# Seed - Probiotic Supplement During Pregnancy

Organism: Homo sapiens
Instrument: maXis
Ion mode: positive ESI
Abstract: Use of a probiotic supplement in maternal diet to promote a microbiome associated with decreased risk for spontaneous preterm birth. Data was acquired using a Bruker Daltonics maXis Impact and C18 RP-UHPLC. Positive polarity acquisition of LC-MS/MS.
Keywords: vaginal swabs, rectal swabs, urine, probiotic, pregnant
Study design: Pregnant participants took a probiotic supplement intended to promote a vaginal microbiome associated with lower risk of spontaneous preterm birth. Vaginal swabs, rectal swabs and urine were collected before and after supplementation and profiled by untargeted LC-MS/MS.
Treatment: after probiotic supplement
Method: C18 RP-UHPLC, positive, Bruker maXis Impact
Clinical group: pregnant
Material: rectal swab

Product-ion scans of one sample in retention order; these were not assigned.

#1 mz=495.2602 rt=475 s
383.132 8
385.153 3
439.197 27
440.198 7
441.218 11
442.219 4
492.334 5
493.331 21
495.260 100

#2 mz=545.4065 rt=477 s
115.076 2
375.175 1
485.261 1
543.319 3
543.385 3
545.405 100

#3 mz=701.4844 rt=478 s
133.089 3
337.106 2
365.142 2
698.451 4
699.466 10
701.483 100

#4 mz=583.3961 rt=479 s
177.132 1
365.139 1
463.211 1
523.334 1
525.229 1
558.018 2
580.367 1
580.836 1
581.299 4
581.364 1
581.407 2
581.885 1
583.396 100

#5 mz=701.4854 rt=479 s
227.124 2
403.253 4
687.463 2
697.980 3
698.414 4
698.469 2
699.471 11
701.482 100

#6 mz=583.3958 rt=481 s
476.005 1
523.338 1
558.021 1
580.360 1
581.292 1
581.359 1
581.403 2
583.394 100

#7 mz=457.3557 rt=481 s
107.085 4
175.147 4
418.356 4
455.347 16
457.353 100

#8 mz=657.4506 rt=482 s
107.051 3
149.061 6
161.082 5
163.114 8
205.121 3
219.174 12
259.173 8
267.125 100
268.128 17
323.187 100
324.192 22
365.200 3
379.253 4
415.176 27
416.178 8
433.187 20
434.190 4
471.240 18
472.241 6
489.251 4
490.250 3
527.302 28
528.310 8
583.360 3
654.433 5
655.375 3
655.452 5
657.457 67

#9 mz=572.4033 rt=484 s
99.084 3
117.092 4
175.135 4
233.172 3
313.205 4
313.284 2
337.104 4
389.255 4
445.301 3
447.286 3
505.328 5
517.253 3
523.340 3
564.387 3
569.320 3
569.404 100
570.410 54

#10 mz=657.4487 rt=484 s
267.128 8
323.188 14
601.314 6
653.877 5
653.919 8
654.397 4
654.454 5
655.400 6
655.448 13
657.455 100

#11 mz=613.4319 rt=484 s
137.096 2
200.154 2
269.141 2
317.173 2
351.145 7
561.247 2
610.350 12
610.414 7
611.344 7
611.415 6
613.429 100

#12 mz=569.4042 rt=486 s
368.353 2
389.251 2
507.296 2
566.324 2
566.413 2
567.328 5
567.386 7
569.403 100

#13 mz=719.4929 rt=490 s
89.064 2
337.106 2
365.143 2
601.324 2
716.395 2
716.456 3
716.504 3
716.970 2
717.420 3
717.510 9
719.495 100

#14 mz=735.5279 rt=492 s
289.098 4
337.105 4
731.462 4
732.488 8
733.499 12
735.527 100

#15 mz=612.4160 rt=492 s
144.079 1
269.143 2
275.027 1
283.264 11
284.266 3
315.106 2
317.172 5
543.242 2
561.239 2
609.340 21
609.832 2
610.346 13
610.408 2
610.905 1
612.416 100

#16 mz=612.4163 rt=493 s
159.018 1
179.069 2
180.990 1
195.063 1
259.041 1
269.138 3
275.028 1
283.262 4
285.275 1
315.096 4
317.174 1
351.146 1
389.181 1
515.236 1
543.230 1
561.249 2
609.340 15
609.468 1
610.347 13
610.404 2
610.442 1
612.416 100

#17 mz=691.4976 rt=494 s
337.109 11
365.142 4
688.507 6
689.421 7
689.488 14
691.497 100

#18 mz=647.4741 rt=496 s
221.119 5
250.120 4
310.161 14
311.169 9
329.177 6
337.104 31
347.189 7
505.292 7
625.431 4
644.408 11
645.410 11
645.456 15
647.469 100

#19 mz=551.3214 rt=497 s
295.196 1
313.209 1
331.219 1
393.189 1
395.202 1
421.185 2
422.187 1
437.178 1
449.253 11
450.257 4
451.268 6
452.273 2
477.250 11
478.252 4
493.244 1
495.259 6
496.264 2
549.307 8
549.370 1
549.413 1
551.320 100

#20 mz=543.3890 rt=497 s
87.047 3
177.055 2
251.053 3
269.066 3
485.361 2
489.302 4
505.284 3
507.339 6
540.399 2
541.408 10
543.389 100

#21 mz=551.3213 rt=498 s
393.191 1
394.189 1
395.207 1
421.187 3
439.188 1
449.253 11
450.257 3
451.270 7
452.270 1
477.250 10
478.251 3
493.242 1
495.260 4
496.259 2
519.304 1
549.306 4
549.383 1
551.321 100

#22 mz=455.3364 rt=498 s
111.080 1
147.119 2
173.131 2
177.055 2
223.062 3
437.346 2
452.324 3
453.342 5
455.337 100

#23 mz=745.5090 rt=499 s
239.163 1
337.102 1
743.404 2
743.494 5
743.906 1
745.508 100

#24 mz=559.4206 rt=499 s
207.139 8
267.157 5
519.306 14
520.306 4
521.320 5
557.312 4
557.409 9
559.421 100

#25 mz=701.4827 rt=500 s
109.101 1
697.932 1
698.405 1
699.435 1
699.476 1
701.483 100

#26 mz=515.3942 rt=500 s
194.943 3
475.312 3
477.338 12
495.345 7
496.344 3
513.364 12
515.392 100

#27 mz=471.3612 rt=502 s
119.086 59
121.104 60
135.118 58
161.132 51
187.150 32
205.130 31
247.168 33
425.347 82
453.337 31
469.327 52
469.366 100

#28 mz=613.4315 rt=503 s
317.171 1
328.230 1
331.174 1
537.304 1
610.346 3
610.446 1
611.341 1
611.406 25
611.908 15
613.432 100

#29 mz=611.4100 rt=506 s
283.266 10
317.174 12
608.341 7
609.342 100
609.906 6
611.409 75

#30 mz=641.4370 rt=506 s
305.158 2
487.361 1
638.476 1
639.308 2
639.376 1
639.457 3
641.437 100

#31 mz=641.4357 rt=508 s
244.849 1
305.159 1
325.204 1
545.348 1
638.408 1
638.447 1
639.325 2
639.449 1
641.437 100

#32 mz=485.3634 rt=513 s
184.888 5
483.373 9
485.363 100

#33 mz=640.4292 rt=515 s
283.264 2
337.106 3
637.404 3
637.458 4
637.497 4
638.355 3
638.453 2
638.500 2
640.427 100

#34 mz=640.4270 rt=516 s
109.100 1
637.435 2
637.476 3
638.357 3
638.438 3
638.505 2
640.429 100

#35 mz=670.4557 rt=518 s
355.067 2
666.749 2
667.399 5
667.518 4
668.459 3
668.507 2
670.456 100

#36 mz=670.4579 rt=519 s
667.073 1
667.403 1
667.484 2
668.466 2
670.458 100

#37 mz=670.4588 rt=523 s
351.147 1
407.207 8
408.212 1
543.238 1
617.317 1
667.415 1
667.498 1
668.089 1
668.444 1
668.515 1
670.458 100

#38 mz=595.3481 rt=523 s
463.198 5
465.219 4
493.252 3
493.283 4
520.255 3
537.271 10
538.279 3
539.288 13
593.334 48
595.348 100

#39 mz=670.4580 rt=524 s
305.137 1
389.256 1
407.206 8
408.214 1
499.239 1
543.237 1
617.310 1
667.086 1
667.417 1
667.504 2
667.744 1
668.476 1
670.459 100

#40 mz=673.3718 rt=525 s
407.207 13
408.209 4
617.308 3
618.315 2
669.951 4
670.457 100
670.960 75
671.462 29
673.371 29

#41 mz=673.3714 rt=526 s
407.208 8
408.212 2
669.951 26
670.456 100
670.958 76
671.460 35
673.373 11

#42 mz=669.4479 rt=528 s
197.007 2
215.020 2
311.296 1
326.202 1
666.496 3
666.742 5
667.084 6
667.407 3
667.472 4
667.506 5
667.738 2
667.947 3
669.448 100

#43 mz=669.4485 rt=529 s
187.026 2
197.010 3
253.067 2
290.108 2
387.248 3
666.385 2
666.493 5
666.745 4
667.064 2
667.508 9
669.449 100

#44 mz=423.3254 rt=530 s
184.892 3
423.325 100

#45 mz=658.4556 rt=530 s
115.077 71
117.091 12
157.123 12
311.182 19
369.226 20
387.239 27
445.278 19
504.319 13
595.342 11
619.401 15
655.433 100
655.938 75
656.445 38
656.940 12

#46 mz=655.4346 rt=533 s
85.102 3
337.109 7
338.112 7
632.438 4
632.935 4
652.397 3
652.454 3
653.428 5
655.433 100

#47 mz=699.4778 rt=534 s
697.477 1
699.478 100

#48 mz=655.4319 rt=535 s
337.106 6
338.107 3
613.310 3
632.446 3
632.937 3
652.447 4
653.428 4
653.920 3
655.432 100

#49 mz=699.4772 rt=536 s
698.467 3
698.972 3
699.478 100
699.841 1

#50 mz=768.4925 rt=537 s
337.106 3
485.256 3
765.487 4
768.494 100

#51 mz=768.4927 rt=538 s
108.089 2
765.528 2
768.492 100
